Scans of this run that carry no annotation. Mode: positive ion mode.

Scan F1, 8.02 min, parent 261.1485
strong (>30%): 98.9767 140.0028 158.9981 160.0349 201.0668 244.1591
medium (5-30%): 99.9756 119.0313 140.9952 141.0062 141.0286 141.0424 159.0362 160.0006 200.0576 201.0216 201.0881 242.9783

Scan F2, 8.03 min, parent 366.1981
strong (>30%): 88.1133 279.0934 366.1967
medium (5-30%): 201.0450
weak (<5%): 223.1111 278.2076 283.1887 324.1866 349.2961

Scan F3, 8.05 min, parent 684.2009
strong (>30%): 684.2028
medium (5-30%): 341.0187 355.0701 429.0894
weak (<5%): 73.0484 147.0661 207.0327 221.0847 267.0005 281.0529 295.1019 324.9908 400.9884 445.1234 475.0071 489.0503 651.1528 682.0175

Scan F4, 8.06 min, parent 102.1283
strong (>30%): 60.0477 60.0847 102.1293
weak (<5%): 53.0051 57.0722 58.0681 59.8988 59.9370 61.0668 74.0985 84.0828

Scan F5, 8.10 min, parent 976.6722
strong (>30%): 835.6595 976.6768
medium (5-30%): 959.5779
weak (<5%): 353.0331 354.2760 506.3659 812.6283 813.6143 836.6584 891.5754 911.4707 916.5665 941.5608 958.7149

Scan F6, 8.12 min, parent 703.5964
strong (>30%): 703.5910
medium (5-30%): 59.0634 184.0730
weak (<5%): 124.9991 340.2903 605.5486

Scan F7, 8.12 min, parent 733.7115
strong (>30%): 184.0721 733.7164
medium (5-30%): 88.1133 185.0802 313.2741 314.2797 341.2997 342.3077 392.2887 393.3040 421.3313 592.5759 628.5941
weak (<5%): 314.2896 364.2555 420.3259 628.6095 646.6136

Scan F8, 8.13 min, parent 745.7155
strong (>30%): 184.0735 628.6028 745.7111
medium (5-30%): 100.1144 262.2522 598.5855 610.5913 630.5552 646.6191 667.4897 685.4262
weak (<5%): 185.0733 604.5262 604.5450 630.5253 710.5327 728.5483 743.2117

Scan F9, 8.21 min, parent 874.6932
strong (>30%): 689.6400 816.6434
medium (5-30%): 184.0732
weak (<5%): 787.4487 811.6895 814.5222 815.5154

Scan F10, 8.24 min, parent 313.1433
strong (>30%): 91.0558 149.0244 313.1449
medium (5-30%): 205.0845 296.1969
weak (<5%): 65.0502 88.1182 127.0887 151.0753 176.1063 196.0976 212.0970 221.1728 239.0670 239.2296 296.1855

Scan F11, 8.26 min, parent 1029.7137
strong (>30%): 1018.7209
medium (5-30%): 184.0735 857.6418 981.6415 1029.7153
weak (<5%): 550.3235 1019.7104 1019.7466

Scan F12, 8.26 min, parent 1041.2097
strong (>30%): 857.6393 858.6370 981.6339 982.6327
medium (5-30%): 835.6606 1041.2075
weak (<5%): 1037.3661

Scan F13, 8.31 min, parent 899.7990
strong (>30%): 794.6832 899.7986
medium (5-30%): 632.6340 757.5551 812.6959
weak (<5%): 88.1128 264.2677 614.6180 650.6470 756.5481 758.5524 762.6013 780.5670 812.6178 814.6231 816.6588 822.6132 841.6443

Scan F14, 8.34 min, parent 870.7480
strong (>30%): 870.7498
medium (5-30%): 632.6280 794.6810
weak (<5%): 59.0637 184.0724 264.2694 614.6165 650.6546 785.5840 810.5911 812.6210 812.6872 834.6739 834.7056

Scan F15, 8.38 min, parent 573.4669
strong (>30%): 573.4636
medium (5-30%): 59.0633 500.4580 538.5245
weak (<5%): 59.0730 123.1193 286.2262 286.2537 313.2762 314.2826 413.2523 413.2724 482.4207 500.4303 556.5374

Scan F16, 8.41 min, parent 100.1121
strong (>30%): 55.0579 83.0875 100.1142
weak (<5%): 53.0423 53.0487 58.0673 58.0716 59.0675

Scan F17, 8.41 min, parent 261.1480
strong (>30%): 98.9775 99.9804 140.0046 201.0632
medium (5-30%): 54.9888 67.0549 141.0049 141.0411 141.0539 159.0054 159.0342 159.0479 159.9938 160.0074 198.1172 201.0236
weak (<5%): 82.9980 160.0366

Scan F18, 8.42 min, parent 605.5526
strong (>30%): 605.5499
medium (5-30%): 264.2677 265.2720 282.2780 587.5916
weak (<5%): 57.0743 95.0874 121.1037 135.1262 247.2411 252.2667 253.2731 283.2858 292.2975 293.3053 341.3616 575.5707 587.6149

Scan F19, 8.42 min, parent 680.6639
strong (>30%): 663.4532 680.6673
medium (5-30%): 59.0639 495.2670 551.3299 607.3909
weak (<5%): 264.2698 439.2072 512.2446 604.5988 662.6499 678.5138

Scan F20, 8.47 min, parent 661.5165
strong (>30%): 661.5231
medium (5-30%): 661.4052 661.6247
weak (<5%): 661.3243 661.3613 661.4393 661.4655 661.6559

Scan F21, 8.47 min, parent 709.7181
strong (>30%): 88.1121 709.7218
medium (5-30%): 604.5885 604.6118 608.3888 664.4440
weak (<5%): 59.0635 102.1296 264.2834 495.2550 552.3610 664.4831

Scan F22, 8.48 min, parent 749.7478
strong (>30%): 184.0725 632.6158 749.7372
medium (5-30%): 102.1247 102.1314 185.0739 364.2600 385.2731 386.2819 608.5900 631.6303 650.6476 651.5272 732.5182 747.2217
weak (<5%): 186.0750 265.2721 630.6144

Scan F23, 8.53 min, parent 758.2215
strong (>30%): 758.2194
medium (5-30%): 281.0513 341.0183 415.0367 429.0880 503.1074
weak (<5%): 147.0658 184.0740 207.0332 221.0842 266.9982 295.1038 326.9680 355.0696 741.1938

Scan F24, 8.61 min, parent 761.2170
strong (>30%): 184.0733 761.2188
medium (5-30%): 185.0758 506.1070
weak (<5%): 281.0500 282.0500 283.0502 505.1034

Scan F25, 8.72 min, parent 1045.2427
strong (>30%): 1020.7382 1021.7394 1042.7148 1043.7211 1045.2290
medium (5-30%): 184.0728 859.6494 860.6503 861.6437 861.6707 885.6622 886.6779 984.6495 985.6533 986.6387 1009.6582 1020.7976 1040.6902

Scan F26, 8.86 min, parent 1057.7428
strong (>30%): 1046.7567
medium (5-30%): 184.0725 885.6680 1009.6573 1044.7349 1045.7410 1047.7529
weak (<5%): 885.6959 998.6010 999.7789 1010.7023 1021.9459 1043.7220

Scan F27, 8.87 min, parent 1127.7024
strong (>30%): 1127.6956
medium (5-30%): 1042.7201 1069.7423
weak (<5%): 859.6518 885.6750 886.6586 886.6859 983.6451 1009.6429 1009.6859 1010.6669 1044.7496 1045.7679 1068.7252 1068.7538 1077.7075

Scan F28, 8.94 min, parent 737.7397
strong (>30%): 702.5793 737.7482
medium (5-30%): 88.1124 178.9989 180.0031 184.0730 185.0764 186.0788 263.2705 431.2794 432.2850 579.5214 579.5442 632.6581 684.5654 720.5090 720.5729 720.6030

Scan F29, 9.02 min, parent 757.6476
strong (>30%): 757.6426
medium (5-30%): 698.4769
weak (<5%): 59.0632 100.1134 146.9815 184.0736 552.5032 573.4795 574.4854 697.4496 697.4773 699.5833

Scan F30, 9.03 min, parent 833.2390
strong (>30%): 833.2415
medium (5-30%): 281.0515 355.0709 356.0697
weak (<5%): 184.0734 221.0827 266.9986 282.0549 295.1014 341.0184 342.0110 429.0867 430.0885 503.1012 504.1106 578.1144 649.5012 773.5015

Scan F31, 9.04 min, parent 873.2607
strong (>30%): 873.2610
medium (5-30%): 184.0744 688.6299 720.5245 786.5834
weak (<5%): 59.0620 59.0770 367.1954 504.3204 527.4549 550.3365 687.6291 779.0264 786.6277 814.4896 815.6641 856.4263

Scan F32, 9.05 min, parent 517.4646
strong (>30%): 123.1167 323.2250 434.2407
medium (5-30%): 88.1182 145.0179

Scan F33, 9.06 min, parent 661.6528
strong (>30%): 626.6115 661.6545
medium (5-30%): 346.3323 360.3545 423.4314
weak (<5%): 140.1435 271.1190 395.4028 643.6569 644.5779

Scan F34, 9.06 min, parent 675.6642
strong (>30%): 640.6269
medium (5-30%): 360.3521 675.6632
weak (<5%): 658.6381

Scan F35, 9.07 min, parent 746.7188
strong (>30%): 746.7212
medium (5-30%): 88.1141 102.1289 184.0743 605.5550
weak (<5%): 89.1180 272.9277 310.3134 339.2917 603.6048 605.4785 631.5753 680.6060 680.6354 686.6375 728.5515 729.4943 744.2042

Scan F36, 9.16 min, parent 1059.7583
strong (>30%): 1048.7687 1059.7518
medium (5-30%): 184.0733 887.6833 972.7328 1011.6653 1049.7668
weak (<5%): 550.3275 681.6364 885.6486 887.7118 1000.6071 1001.7538 1011.7007 1012.6932 1046.7573 1047.7471 1047.7717

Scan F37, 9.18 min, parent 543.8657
strong (>30%): 367.1949 543.8615
medium (5-30%): 537.3959
weak (<5%): 125.0015 163.0133 227.0824 270.2750 349.2430 368.1973 536.3933 537.3631

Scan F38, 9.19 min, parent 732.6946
strong (>30%): 732.6988
medium (5-30%): 88.1136 184.0735
weak (<5%): 74.0994 133.0863 185.0757 337.2381 547.3145 547.3365 696.5814 715.5158 715.5956

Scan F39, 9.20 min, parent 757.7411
strong (>30%): 100.1136 757.7449
medium (5-30%): 697.5873
weak (<5%): 55.0577 83.0875 337.2422 338.2454 398.2984 574.4877 696.5855 698.4836 755.3201

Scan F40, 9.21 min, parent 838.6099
strong (>30%): 778.5867 838.6170
medium (5-30%): 419.2428 653.5477 761.5037 773.5439
weak (<5%): 184.0724 498.3221 551.5080 651.5316 652.5384 680.6261 697.5158 723.5425 756.5420 776.1249 779.5840 791.5414

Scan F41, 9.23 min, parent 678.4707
strong (>30%): 643.6377
medium (5-30%): 361.3565 362.3588 641.6318 642.6340
weak (<5%): 360.3529 363.3619 660.6637 661.6435 678.4783

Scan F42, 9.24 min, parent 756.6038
strong (>30%): 756.6012
medium (5-30%): 337.2399 696.5865 697.4796
weak (<5%): 100.1127 146.9815 397.2966 416.3116 551.5045 573.4857 636.5338 680.6194 754.1921

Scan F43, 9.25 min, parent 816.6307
strong (>30%): 756.6043 816.6427
medium (5-30%): 184.0737 337.2408 696.5854
weak (<5%): 397.2943 631.5641 675.5310 754.5436 757.6126 758.5518 758.6037

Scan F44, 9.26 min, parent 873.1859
strong (>30%): 184.0730 720.5377 873.1781
medium (5-30%): 367.1967 368.1971 537.3925 550.3352 721.5348
weak (<5%): 125.0019 185.0783 538.4164 543.8601 544.3674 551.3422 687.6152 813.4818 869.8915 870.3994

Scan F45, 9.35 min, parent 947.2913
strong (>30%): 947.2844
medium (5-30%): 184.0731
weak (<5%): 59.0629 917.0963

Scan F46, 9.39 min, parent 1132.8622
strong (>30%): 1074.7875
weak (<5%): 184.0721 1047.7589 1049.7616 1072.7589

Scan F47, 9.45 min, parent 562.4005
strong (>30%): 562.4018
medium (5-30%): 88.1133
weak (<5%): 102.1312 172.1452 413.2632 415.1787 424.0977 442.0929 465.3784 479.2226 479.2859 482.3966 502.1098 504.1895 527.8967 544.2550 545.3009 560.7584

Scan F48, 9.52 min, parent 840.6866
strong (>30%): 655.5656 763.5073 775.5475 793.5569
medium (5-30%): 495.4321 551.5115 567.4494 569.4572 625.5148 699.5356 762.5070 775.5134 781.5574 782.5343 782.5662 805.5905 823.5486 823.7051

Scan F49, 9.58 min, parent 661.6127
strong (>30%): 661.6088
weak (<5%): 461.3648 559.5129 562.4133

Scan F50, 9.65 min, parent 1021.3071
strong (>30%): 1021.3024
medium (5-30%): 184.0724
weak (<5%): 59.0631 185.0757 693.4665 1018.0507 1018.4935

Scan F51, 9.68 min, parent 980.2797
strong (>30%): 980.2755
medium (5-30%): 281.0526 355.0723 429.0862 503.1067 963.7281
weak (<5%): 207.0340 221.0821 267.0012 291.2278 295.1053 341.0167 415.0367 655.4901 864.7083 895.5832 920.5837 963.2725

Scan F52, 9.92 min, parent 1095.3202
strong (>30%): 1095.3252
weak (<5%): 59.0628 507.2684 999.7653 999.7957 1029.8379 1035.4175 1059.8868 1076.9550

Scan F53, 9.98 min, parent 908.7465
strong (>30%): 908.7499
medium (5-30%): 723.5286
weak (<5%): 184.0710 197.0800 197.1311 283.2664 311.2947 613.5217 634.5432 723.4996 807.5941 813.3376 813.3841 823.6901 848.5565 848.7227 890.8445 891.7568

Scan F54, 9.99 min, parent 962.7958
strong (>30%): 962.7927
medium (5-30%): 927.7864 945.7578
weak (<5%): 100.1126 184.0724 531.4838 531.4987 599.5068 623.5096 675.5051 864.6852 875.6434 877.6879 877.7247 902.6620 902.7148 902.7603 927.5598

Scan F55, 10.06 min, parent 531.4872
strong (>30%): 531.4873
weak (<5%): 123.1181 494.9440 529.7903

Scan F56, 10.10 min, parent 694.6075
strong (>30%): 579.5332
medium (5-30%): 677.5845 694.6141
weak (<5%): 153.0923 219.1398 247.2410 265.2513 407.2577 417.3382 457.3719 471.3852 485.4015

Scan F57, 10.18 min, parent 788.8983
strong (>30%): 184.0733 788.8941

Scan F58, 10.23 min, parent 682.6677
strong (>30%): 409.4044 563.5742 682.6683
medium (5-30%): 353.3430 367.3528 381.3762 395.3879 423.4207 665.4608
weak (<5%): 408.1051 440.2088 552.3153 553.3337 577.5959 609.3831 609.4078 664.6659 665.6330

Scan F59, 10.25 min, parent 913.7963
strong (>30%): 913.7888
medium (5-30%): 608.8578 609.8668 610.8750 611.8759 612.8814
weak (<5%): 59.0635 552.5057 613.8729 613.9058 640.5425 828.5543 828.7150 852.5206 853.5117 853.7404 896.7546 896.7863

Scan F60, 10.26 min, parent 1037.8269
strong (>30%): 977.7391 1037.8180
medium (5-30%): 560.5219 979.7594
weak (<5%): 623.5004 677.4072 865.7153 879.7354 879.7584 903.7505 955.7725 977.8057 979.6981 979.8226 982.6854 1019.6479 1026.8038

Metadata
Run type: pooled QC
Title: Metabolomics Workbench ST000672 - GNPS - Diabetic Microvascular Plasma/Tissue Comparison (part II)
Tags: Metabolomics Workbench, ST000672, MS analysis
